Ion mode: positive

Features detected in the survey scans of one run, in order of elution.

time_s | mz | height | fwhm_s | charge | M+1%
350 | 241.198 | 8.4e1 | 4 | - | -
350 | 293.970 | 4.3e1 | 4 | - | -
350 | 111.518 | 2.7e1 | 17 | - | -
351 | 178.990 | 5.2e1 | 25 | - | -
351 | 142.991 | 3.8e1 | 4 | - | -
352 | 297.078 | 3.4e1 | 13 | - | -
352 | 102.505 | 2.9e1 | 16 | - | -
352 | 187.928 | 2.8e1 | 3 | - | -
354 | 513.052 | 5.9e1 | 3 | - | -
354 | 177.052 | 4.6e1 | 8 | - | -
354 | 142.986 | 4.2e1 | 2 | - | -
354 | 135.970 | 2.5e1 | 22 | - | -
355 | 186.973 | 9.7e1 | 6 | - | -
355 | 297.084 | 2.6e1 | 4 | - | -
355 | 667.253 | 2.8e1 | 3 | - | -
355 | 116.967 | 2.6e1 | 3 | - | -
355 | 313.901 | 2.5e1 | 13 | - | -
356 | 591.272 | 3.0e1 | 2 | - | -
356 | 267.892 | 2.3e1 | 6 | - | -
357 | 100.957 | 3.2e1 | 28 | - | -
358 | 114.957 | 5.2e1 | 9 | - | -
358 | 119.959 | 3.3e1 | 27 | - | -
359 | 459.124 | 6.5e1 | 3 | - | -
359 | 586.077 | 6.2e1 | 3 | - | -
359 | 488.124 | 6.1e1 | 4 | 1 | 40
359 | 158.003 | 2.3e1 | 10 | - | -
359 | 142.990 | 3.6e1 | 7 | - | -
359 | 126.967 | 3.3e1 | 15 | - | -
361 | 140.997 | 6.0e1 | 3 | - | -
361 | 174.956 | 2.3e1 | 22 | - | -
362 | 149.022 | 4.3e1 | 34 | - | -
362 | 391.274 | 2.4e1 | 4 | - | -
362 | 281.051 | 2.3e1 | 9 | - | -
362 | 114.960 | 4.1e1 | 6 | - | -
362 | 108.962 | 2.9e1 | 20 | - | -
363 | 186.969 | 9.1e1 | 3 | - | -
363 | 119.956 | 2.9e1 | 7 | - | -
365 | 126.965 | 3.1e1 | 12 | - | -
365 | 126.969 | 3.3e1 | 6 | - | -
365 | 108.959 | 2.5e1 | 4 | - | -
366 | 137.963 | 7.4e1 | 277 | - | -
366 | 177.053 | 4.6e1 | 7 | - | -
366 | 135.927 | 2.4e1 | 25 | - | -
367 | 297.075 | 3.0e1 | 6 | - | -
367 | 186.973 | 8.3e1 | 7 | - | -
368 | 102.092 | 2.2e1 | 9 | - | -
369 | 187.924 | 3.1e1 | 12 | - | -
369 | 140.992 | 8.5e1 | 13 | - | -
369 | 149.988 | 2.3e1 | 4 | - | -
370 | 178.989 | 5.7e1 | 23 | - | -
371 | 108.962 | 2.7e1 | 8 | - | -
371 | 116.970 | 2.6e1 | 7 | - | -
372 | 186.970 | 9.5e1 | 6 | - | -
372 | 111.518 | 3.0e1 | 8 | - | -
372 | 139.987 | 8.2e1 | 127 | - | -
372 | 185.923 | 2.4e1 | 10 | - | -
373 | 158.002 | 2.5e1 | 16 | - | -
374 | 125.964 | 7.6e1 | 231 | - | -
374 | 124.960 | 2.4e1 | 14 | - | -
375 | 133.929 | 2.9e1 | 16 | - | -
376 | 126.965 | 2.5e1 | 4 | - | -
376 | 156.989 | 2.9e1 | 15 | - | -
377 | 182.960 | 6.5e1 | 27 | - | -
377 | 187.920 | 2.8e1 | 4 | - | -
379 | 147.930 | 7.0e1 | 4 | - | -
379 | 397.034 | 2.9e1 | 4 | - | -
380 | 177.053 | 4.9e1 | 13 | - | -
380 | 185.981 | 2.7e1 | 4 | - | -
380 | 142.986 | 3.9e1 | 4 | - | -
381 | 269.134 | 2.8e1 | 5 | - | -
381 | 135.970 | 2.8e1 | 33 | - | -
382 | 100.958 | 4.2e1 | 13 | - | -
383 | 124.961 | 2.4e1 | 10 | - | -
384 | 141.985 | 3.1e1 | 9 | - | -
384 | 545.216 | 6.6e1 | 4 | - | -
384 | 114.957 | 5.3e1 | 29 | - | -
384 | 130.967 | 3.4e1 | 23 | - | -
384 | 102.090 | 2.2e1 | 14 | - | -
385 | 108.962 | 2.9e1 | 38 | - | -
385 | 297.077 | 2.7e1 | 14 | - | -
386 | 156.994 | 2.7e1 | 7 | - | -
386 | 113.015 | 2.3e1 | 8 | - | -
387 | 186.952 | 3.0e1 | 5 | - | -
388 | 114.961 | 4.9e1 | 5 | - | -
389 | 313.900 | 2.4e1 | 12 | - | -
390 | 297.080 | 2.6e1 | 6 | - | -
390 | 141.985 | 2.5e1 | 4 | - | -
390 | 157.999 | 2.3e1 | 10 | - | -
391 | 177.051 | 5.1e1 | 9 | - | -
392 | 153.959 | 2.3e1 | 22 | - | -
392 | 141.957 | 7.4e1 | 32 | - | -
392 | 185.923 | 2.3e1 | 8 | - | -
394 | 174.955 | 2.6e1 | 17 | - | -
394 | 124.961 | 2.6e1 | 17 | - | -
396 | 281.052 | 2.2e1 | 8 | - | -
396 | 177.055 | 5.4e1 | 3 | - | -
396 | 267.896 | 2.4e1 | 4 | - | -
398 | 119.959 | 3.2e1 | 66 | - | -
398 | 663.265 | 3.1e1 | 4 | - | -
399 | 422.170 | 5.1e1 | 4 | - | -
399 | 495.215 | 3.2e1 | 4 | - | -
399 | 108.906 | 2.3e1 | 25 | - | -
399 | 647.265 | 6.2e1 | 4 | - | -
399 | 297.080 | 3.4e1 | 8 | - | -
399 | 116.961 | 3.0e1 | 6 | - | -
400 | 186.971 | 9.7e1 | 7 | - | -
400 | 206.065 | 7.9e1 | 4 | - | -
401 | 156.986 | 2.9e1 | 6 | - | -
402 | 149.021 | 4.5e1 | 26 | - | -
403 | 140.993 | 9.3e1 | 17 | - | -
404 | 142.989 | 3.5e1 | 17 | - | -
404 | 157.998 | 2.7e1 | 4 | - | -
404 | 102.091 | 2.4e1 | 11 | - | -
404 | 174.956 | 2.3e1 | 15 | - | -
405 | 149.932 | 8.3e1 | 112 | - | -
406 | 177.053 | 5.2e1 | 12 | - | -
406 | 297.082 | 2.5e1 | 10 | - | -
407 | 174.959 | 2.3e1 | 6 | - | -
408 | 128.949 | 3.3e1 | 5 | - | -
408 | 141.983 | 3.0e1 | 8 | - | -
408 | 187.925 | 3.9e1 | 4 | - | -
409 | 135.969 | 3.1e1 | 14 | - | -
409 | 139.986 | 8.0e1 | 96 | - | -
409 | 156.990 | 2.2e1 | 5 | - | -
410 | 114.955 | 4.0e1 | 4 | - | -
410 | 100.959 | 3.1e1 | 6 | - | -
410 | 106.906 | 2.7e1 | 28 | - | -
410 | 102.128 | 2.3e1 | 16 | - | -
410 | 142.986 | 5.4e1 | 6 | - | -
413 | 140.991 | 1.0e2 | 14 | - | -
413 | 133.973 | 4.1e1 | 4 | - | -
413 | 141.959 | 6.5e1 | 10 | - | -
413 | 126.966 | 3.4e1 | 37 | - | -
416 | 124.962 | 2.7e1 | 8 | - | -
417 | 178.989 | 5.7e1 | 31 | - | -
417 | 185.987 | 2.3e1 | 7 | - | -
418 | 182.959 | 6.3e1 | 18 | - | -
418 | 100.954 | 3.3e1 | 4 | - | -
418 | 133.930 | 3.4e1 | 63 | - | -
418 | 153.957 | 2.8e1 | 26 | - | -
418 | 116.973 | 2.6e1 | 5 | - | -
419 | 297.079 | 3.4e1 | 11 | - | -
419 | 140.951 | 1.0e2 | 23 | - | -
420 | 188.197 | 2.7e1 | 4 | - | -
420 | 126.970 | 2.3e1 | 5 | - | -
420 | 186.974 | 6.7e1 | 4 | - | -
421 | 100.959 | 3.5e1 | 17 | - | -
421 | 130.965 | 2.9e1 | 11 | - | -
422 | 391.273 | 2.3e1 | 4 | - | -
422 | 140.994 | 8.6e1 | 6 | - | -
422 | 281.050 | 2.3e1 | 20 | - | -
424 | 186.970 | 9.4e1 | 9 | - | -
426 | 149.022 | 4.8e1 | 20 | - | -
426 | 124.962 | 2.4e1 | 4 | - | -
426 | 158.961 | 9.5e1 | 118 | - | -
426 | 142.986 | 4.0e1 | 8 | - | -
426 | 297.074 | 2.3e1 | 4 | - | -
428 | 116.958 | 2.6e1 | 3 | - | -
428 | 142.990 | 4.2e1 | 8 | - | -
429 | 114.958 | 4.3e1 | 25 | - | -
429 | 141.985 | 3.5e1 | 9 | - | -
429 | 187.924 | 2.5e1 | 13 | - | -
430 | 600.290 | 8.3e1 | 5 | 1 | 37
430 | 124.959 | 2.5e1 | 3 | - | -
431 | 149.024 | 4.8e1 | 14 | - | -
432 | 145.954 | 1.0e2 | 337 | - | -
433 | 135.079 | 3.1e1 | 4 | - | -
434 | 140.993 | 8.8e1 | 9 | - | -
434 | 209.117 | 3.5e1 | 4 | - | -
434 | 124.962 | 3.0e1 | 4 | - | -
434 | 106.909 | 2.3e1 | 6 | - | -
434 | 177.052 | 5.8e1 | 17 | - | -
435 | 111.518 | 3.5e1 | 14 | - | -
435 | 116.960 | 3.0e1 | 2 | - | -
437 | 106.904 | 3.2e1 | 6 | - | -
437 | 297.082 | 2.9e1 | 5 | - | -
437 | 135.927 | 2.3e1 | 14 | - | -
438 | 281.048 | 2.7e1 | 7 | - | -
438 | 149.020 | 4.0e1 | 10 | - | -
438 | 100.955 | 3.0e1 | 3 | - | -
439 | 124.962 | 2.8e1 | 8 | - | -
439 | 226.175 | 3.2e1 | 3 | - | -
440 | 186.975 | 7.8e1 | 8 | - | -
442 | 178.990 | 5.1e1 | 4 | - | -
442 | 108.514 | 2.8e1 | 33 | - | -
442 | 133.974 | 5.2e1 | 36 | - | -
443 | 113.964 | 6.3e1 | 126 | - | -
443 | 187.924 | 3.1e1 | 11 | - | -
443 | 102.091 | 2.7e1 | 15 | - | -
443 | 147.933 | 9.5e1 | 102 | - | -
443 | 114.959 | 4.1e1 | 8 | - | -
444 | 140.990 | 9.9e1 | 17 | - | -
444 | 114.957 | 4.6e1 | 20 | - | -
444 | 176.951 | 2.4e1 | 5 | - | -
445 | 297.080 | 2.5e1 | 5 | - | -
446 | 158.001 | 2.3e1 | 11 | - | -
446 | 100.957 | 3.8e1 | 10 | - | -
448 | 174.957 | 2.6e1 | 3 | - | -
449 | 277.236 | 8.9e1 | 5 | 1 | 28
449 | 221.173 | 7.7e1 | 5 | - | -
449 | 140.994 | 7.3e1 | 9 | - | -
450 | 100.954 | 3.1e1 | 6 | - | -
451 | 153.958 | 2.5e1 | 14 | - | -
451 | 135.967 | 2.4e1 | 5 | - | -
451 | 284.957 | 5.7e1 | 3 | - | -
451 | 319.916 | 2.8e1 | 2 | - | -
452 | 286.953 | 6.3e1 | 3 | - | -
452 | 221.085 | 4.0e1 | 5 | - | -
452 | 222.076 | 3.3e1 | 5 | - | -
452 | 157.997 | 2.4e1 | 6 | - | -
452 | 133.928 | 2.5e1 | 6 | - | -
453 | 141.960 | 5.9e1 | 5 | - | -
453 | 178.989 | 5.8e1 | 24 | - | -
454 | 124.959 | 2.7e1 | 8 | - | -
455 | 182.960 | 6.9e1 | 49 | - | -
456 | 186.975 | 7.4e1 | 8 | - | -
456 | 227.122 | 6.9e1 | 4 | 1 | 21
456 | 187.921 | 2.5e1 | 4 | - | -
456 | 174.953 | 2.4e1 | 5 | - | -
457 | 140.951 | 1.1e2 | 20 | - | -
458 | 297.074 | 3.0e1 | 7 | - | -
458 | 187.923 | 2.7e1 | 12 | - | -
459 | 140.949 | 9.1e1 | 3 | - | -
460 | 176.951 | 2.3e1 | 4 | - | -
460 | 185.924 | 2.3e1 | 6 | - | -
461 | 156.988 | 3.1e1 | 12 | - | -
461 | 313.193 | 3.8e1 | 6 | 1 | 18
461 | 116.956 | 2.3e1 | 4 | - | -
462 | 111.519 | 4.4e1 | 8 | - | -
462 | 112.516 | 2.8e1 | 14 | - | -
462 | 140.993 | 1.1e2 | 13 | - | -
462 | 119.958 | 2.9e1 | 19 | - | -
462 | 101.071 | 2.6e1 | 6 | - | -
462 | 135.968 | 2.3e1 | 13 | - | -
463 | 141.982 | 3.3e1 | 22 | - | -
463 | 108.962 | 3.0e1 | 73 | - | -
463 | 130.966 | 2.6e1 | 41 | - | -
464 | 153.958 | 2.8e1 | 11 | - | -
465 | 297.076 | 2.8e1 | 10 | - | -
466 | 106.906 | 2.4e1 | 33 | - | -
466 | 140.951 | 9.9e1 | 27 | - | -
467 | 186.978 | 7.1e1 | 7 | - | -
467 | 111.517 | 3.7e1 | 3 | - | -
467 | 128.952 | 3.0e1 | 23 | - | -
470 | 102.090 | 2.3e1 | 4 | - | -
471 | 133.930 | 3.7e1 | 39 | - | -
471 | 126.969 | 2.9e1 | 3 | - | -
471 | 135.926 | 2.9e1 | 41 | - | -
472 | 178.991 | 5.5e1 | 5 | - | -
472 | 149.022 | 4.8e1 | 41 | - | -
472 | 174.959 | 2.4e1 | 3 | - | -
472 | 186.972 | 9.1e1 | 5 | - | -
473 | 158.001 | 2.6e1 | 16 | - | -
474 | 156.990 | 2.5e1 | 11 | - | -
475 | 114.958 | 3.9e1 | 14 | - | -
475 | 142.986 | 4.5e1 | 7 | - | -
475 | 141.953 | 4.1e1 | 4 | - | -
477 | 186.978 | 8.3e1 | 11 | - | -
477 | 187.924 | 4.2e1 | 6 | - | -
477 | 102.505 | 3.3e1 | 38 | - | -
478 | 177.052 | 6.2e1 | 40 | - | -
478 | 126.964 | 2.7e1 | 13 | - | -
479 | 116.960 | 2.9e1 | 6 | - | -
479 | 141.957 | 4.6e1 | 5 | - | -
480 | 521.114 | 3.5e1 | 5 | - | -
481 | 112.514 | 2.9e1 | 8 | - | -
482 | 297.076 | 3.1e1 | 7 | - | -
482 | 243.880 | 3.2e1 | 27 | - | -
483 | 106.908 | 2.7e1 | 2 | - | -
483 | 176.953 | 2.3e1 | 4 | - | -
483 | 178.989 | 5.9e1 | 13 | - | -
483 | 174.957 | 2.7e1 | 10 | - | -
484 | 149.024 | 3.8e1 | 4 | - | -
485 | 154.967 | 5.7e1 | 6 | - | -
485 | 116.966 | 3.0e1 | 4 | - | -
486 | 178.988 | 5.1e1 | 6 | - | -
487 | 112.516 | 2.3e1 | 6 | - | -
488 | 243.883 | 3.3e1 | 5 | - | -
489 | 113.962 | 5.2e1 | 6 | - | -
490 | 297.081 | 3.0e1 | 7 | - | -
490 | 108.962 | 2.6e1 | 8 | - | -
490 | 349.229 | 2.4e1 | 5 | - | -
491 | 187.926 | 2.9e1 | 6 | - | -
491 | 181.926 | 2.2e1 | 8 | - | -
491 | 114.961 | 3.4e1 | 6 | - | -
491 | 185.924 | 2.4e1 | 6 | - | -
492 | 100.960 | 3.1e1 | 4 | - | -
492 | 443.265 | 3.0e1 | 6 | - | -
493 | 141.954 | 5.0e1 | 15 | - | -
493 | 153.957 | 2.7e1 | 16 | - | -
493 | 102.507 | 2.4e1 | 12 | - | -
494 | 177.051 | 5.6e1 | 13 | - | -
494 | 149.021 | 4.1e1 | 13 | - | -
494 | 141.985 | 3.5e1 | 13 | - | -
494 | 243.879 | 3.2e1 | 8 | - | -
494 | 154.964 | 6.0e1 | 13 | - | -
494 | 156.987 | 3.1e1 | 12 | - | -
495 | 228.194 | 3.1e1 | 5 | - | -
495 | 126.968 | 2.6e1 | 12 | - | -
496 | 182.961 | 6.4e1 | 21 | - | -
496 | 187.925 | 2.9e1 | 3 | - | -
496 | 100.957 | 4.1e1 | 12 | - | -
497 | 158.151 | 2.3e1 | 5 | - | -
497 | 114.957 | 3.9e1 | 18 | - | -
498 | 235.099 | 8.6e1 | 6 | - | -
498 | 236.093 | 7.1e1 | 10 | - | -
498 | 256.078 | 3.2e1 | 3 | - | -
498 | 181.121 | 6.7e1 | 8 | - | -
498 | 112.515 | 2.6e1 | 10 | - | -
499 | 142.988 | 4.1e1 | 16 | - | -
499 | 341.995 | 3.5e1 | 5 | - | -
499 | 174.957 | 3.0e1 | 9 | - | -
499 | 102.091 | 2.6e1 | 22 | - | -
499 | 106.906 | 2.5e1 | 28 | - | -
499 | 176.954 | 2.2e1 | 4 | - | -
500 | 336.019 | 4.9e1 | 10 | - | -
500 | 187.922 | 3.6e1 | 5 | - | -
500 | 108.906 | 2.5e1 | 66 | - | -
501 | 139.988 | 5.9e1 | 5 | - | -
501 | 151.095 | 3.4e1 | 10 | - | -
502 | 141.959 | 5.5e1 | 4 | - | -
502 | 181.118 | 4.7e1 | 4 | - | -
502 | 101.069 | 3.0e1 | 7 | - | -
502 | 124.960 | 2.7e1 | 16 | - | -
503 | 140.951 | 1.0e2 | 101 | - | -
503 | 256.073 | 2.5e1 | 4 | - | -
503 | 140.994 | 8.3e1 | 41 | - | -
503 | 100.959 | 2.9e1 | 4 | - | -
504 | 281.168 | 7.8e1 | 11 | - | -
504 | 114.954 | 3.8e1 | 3 | - | -
504 | 135.926 | 2.5e1 | 14 | - | -
505 | 243.880 | 3.5e1 | 5 | - | -
505 | 313.901 | 2.4e1 | 7 | - | -
507 | 178.987 | 4.3e1 | 6 | - | -
507 | 114.957 | 3.5e1 | 13 | - | -
509 | 119.957 | 3.9e1 | 7 | - | -
509 | 391.274 | 2.5e1 | 5 | - | -
510 | 133.932 | 3.7e1 | 5 | - | -
510 | 174.957 | 3.0e1 | 10 | - | -
510 | 128.951 | 2.8e1 | 8 | - | -
510 | 243.883 | 4.4e1 | 12 | - | -
510 | 135.969 | 2.6e1 | 18 | - | -
512 | 154.965 | 7.1e1 | 102 | - | -
512 | 153.957 | 2.5e1 | 11 | - | -
513 | 100.957 | 4.2e1 | 10 | - | -
513 | 126.964 | 2.3e1 | 10 | - | -
514 | 243.880 | 2.7e1 | 5 | - | -
514 | 108.961 | 2.6e1 | 21 | - | -
514 | 220.168 | 8.7e1 | 12 | - | -
514 | 149.022 | 5.3e1 | 21 | 1 | 13
514 | 102.506 | 2.8e1 | 36 | - | -
515 | 101.071 | 3.3e1 | 26 | - | -
515 | 156.989 | 2.7e1 | 13 | - | -
515 | 391.276 | 2.4e1 | 2 | - | -
515 | 140.993 | 7.7e1 | 3 | - | -
515 | 141.986 | 2.5e1 | 5 | - | -
516 | 113.013 | 2.7e1 | 15 | - | -
516 | 112.514 | 2.3e1 | 8 | - | -
517 | 142.989 | 3.6e1 | 12 | - | -
517 | 113.016 | 2.7e1 | 4 | - | -
518 | 177.053 | 5.6e1 | 42 | - | -
518 | 140.988 | 1.1e2 | 3 | - | -
518 | 128.952 | 2.6e1 | 17 | - | -
518 | 108.513 | 2.3e1 | 19 | - | -
519 | 108.906 | 2.6e1 | 24 | - | -
520 | 220.165 | 8.3e1 | 8 | - | -
520 | 178.989 | 5.6e1 | 29 | - | -
520 | 187.923 | 3.6e1 | 5 | - | -
520 | 133.930 | 3.3e1 | 34 | - | -
520 | 184.923 | 3.1e1 | 9 | - | -
521 | 141.982 | 3.0e1 | 7 | - | -
521 | 297.081 | 2.6e1 | 19 | - | -
521 | 124.961 | 3.0e1 | 18 | - | -
522 | 488.656 | 2.9e1 | 5 | - | -
522 | 139.987 | 6.9e1 | 41 | - | -
522 | 116.955 | 2.4e1 | 6 | - | -
523 | 101.068 | 3.3e1 | 3 | - | -
523 | 114.956 | 3.2e1 | 9 | - | -
524 | 135.970 | 2.5e1 | 17 | - | -
526 | 288.283 | 5.1e1 | 10 | - | -
526 | 101.071 | 3.7e1 | 14 | - | -
526 | 149.025 | 3.1e1 | 3 | - | -
526 | 177.050 | 5.5e1 | 6 | - | -
527 | 140.990 | 8.9e1 | 7 | - | -
527 | 488.650 | 3.6e1 | 16 | - | -
527 | 156.987 | 2.7e1 | 8 | - | -
529 | 119.958 | 3.7e1 | 12 | - | -
530 | 126.965 | 2.7e1 | 15 | - | -
530 | 154.963 | 5.0e1 | 3 | - | -
530 | 141.983 | 4.2e1 | 13 | - | -
530 | 100.960 | 4.1e1 | 7 | - | -
530 | 185.922 | 2.5e1 | 9 | - | -
531 | 186.976 | 7.0e1 | 13 | 1 | 16
531 | 102.128 | 2.7e1 | 27 | - | -
531 | 174.955 | 2.5e1 | 19 | - | -
532 | 141.956 | 5.0e1 | 5 | - | -
532 | 142.989 | 3.7e1 | 7 | - | -
533 | 116.961 | 2.7e1 | 5 | - | -
533 | 112.517 | 2.4e1 | 13 | - | -
533 | 178.989 | 4.6e1 | 17 | - | -
